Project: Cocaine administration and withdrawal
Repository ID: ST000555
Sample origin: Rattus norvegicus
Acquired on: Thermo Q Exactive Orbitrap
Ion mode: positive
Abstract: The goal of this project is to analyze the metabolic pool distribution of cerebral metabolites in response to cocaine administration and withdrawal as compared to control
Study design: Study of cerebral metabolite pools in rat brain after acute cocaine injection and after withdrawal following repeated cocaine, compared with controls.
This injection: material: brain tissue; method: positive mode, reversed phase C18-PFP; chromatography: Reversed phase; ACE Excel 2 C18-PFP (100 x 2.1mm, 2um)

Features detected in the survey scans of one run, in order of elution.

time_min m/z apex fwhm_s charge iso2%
1.29 161.4 7.4e4 3 - -
1.29 298.2 3.1e4 2 - -
1.30 148.1 7.3e4 3 - -
1.30 193.1 4.5e4 3 - -
1.30 325.0 2.7e4 2 - -
1.31 314.9 6.1e4 2 1 -
1.32 222.2 9.2e4 5 - -
1.32 189.2 3.8e4 6 - -
1.32 157.2 3.4e4 5 - -
1.32 373.3 3.0e4 3 - -
1.32 917.1 6.7e4 2 - -
1.32 918.0 6.3e4 2 - -
1.32 269.2 3.9e4 2 - -
1.32 330.0 3.4e4 5 - -
1.33 371.0 1.1e5 2 1 -
1.33 261.7 8.8e4 3 1 -
1.33 487.9 8.2e4 2 - -
1.33 669.3 5.5e4 3 1 -
1.33 671.8 5.1e4 1 - -
1.33 916.1 4.5e4 1 - -
1.33 749.5 4.4e4 2 - -
1.33 194.2 3.6e4 6 - -
1.33 83.0 2.9e4 8 - -
1.33 366.9 2.8e4 3 - -
1.34 428.8 1.0e5 2 - -
1.34 433.8 3.9e4 2 1 24
1.34 262.0 3.5e4 4 - -
1.34 206.2 6.0e4 2 - -
1.34 205.2 4.5e4 3 - -
1.34 207.0 3.7e4 2 - -
1.34 402.1 3.6e4 2 - -
1.35 278.1 8.9e4 2 1 -
1.35 203.2 4.0e4 2 - -
1.35 209.9 3.9e4 6 - -
1.35 401.1 3.0e4 3 - -
1.35 344.1 2.8e4 3 - -
1.36 361.2 9.8e4 2 1 25
1.36 387.1 7.8e4 4 1 -
1.36 400.0 6.4e4 2 - -
1.36 117.2 4.1e4 18 - -
1.36 201.1 3.0e4 23 - -
1.36 510.1 8.9e4 2 1 8
1.36 349.0 4.9e4 5 1 29
1.36 482.4 4.1e4 2 - -
1.36 314.2 3.9e4 2 - -
1.36 530.3 3.5e4 2 1 -
1.36 232.1 3.0e4 2 - -
1.36 440.1 2.9e4 3 1 -
1.37 101.2 3.9e4 6 - -
1.37 293.8 3.2e4 1 - -
1.37 466.6 2.7e4 2 1 -
1.38 383.0 1.1e5 2 1 14
1.38 258.1 4.5e4 2 - -
1.38 226.2 4.4e4 2 - -
1.38 236.1 2.9e4 2 - -
1.38 198.1 7.0e4 4 - -
1.38 95.5 6.1e4 7 - -
1.38 311.1 3.9e4 2 - -
1.38 218.1 3.5e4 5 - -
1.39 357.1 6.8e4 2 1 -
1.39 485.8 5.9e4 2 - -
1.40 364.0 8.3e4 5 - -
1.40 230.2 8.2e4 2 - -
1.40 168.4 6.0e4 8 - -
1.40 259.1 7.6e4 2 - -
1.40 208.1 5.3e4 2 - -
1.40 127.2 4.8e4 18 - -
1.40 98.0 3.2e4 10 - -
1.40 129.2 3.1e4 8 - -
1.40 213.1 3.0e4 14 - -
1.41 180.2 7.5e4 6 - -
1.41 176.2 4.2e4 3 - -
1.41 331.0 3.4e4 3 - -
1.41 211.1 3.1e4 4 - -
1.41 219.2 3.1e4 5 - -
1.41 339.1 3.0e4 2 - -
1.41 304.3 2.9e4 6 - -
1.42 149.1 4.2e4 5 - -
1.43 346.0 9.5e4 4 1 -
1.43 210.7 3.6e4 2 - -
1.43 473.9 3.7e4 3 - -
1.44 223.9 1.2e5 2 - -
1.44 476.6 9.6e4 2 1 -
1.44 193.0 4.5e4 3 - -
1.44 501.1 3.8e4 2 - -
1.44 479.8 3.0e4 3 - -
1.45 192.0 7.4e4 2 - -
1.45 700.0 5.2e4 3 1 -
1.45 245.0 4.1e4 3 - -
1.45 576.6 4.0e4 3 1 -
1.45 237.1 3.4e4 2 - -
1.45 406.7 1.1e5 2 - -
1.45 424.0 4.6e4 3 - -
1.46 105.1 8.2e4 2 - -
1.46 487.2 3.4e4 2 - -
1.46 235.1 3.4e4 2 - -
1.46 389.8 3.4e4 3 - -
1.46 275.3 3.2e4 4 - -
1.46 391.1 3.1e4 2 - -
1.47 186.1 7.6e4 2 - -
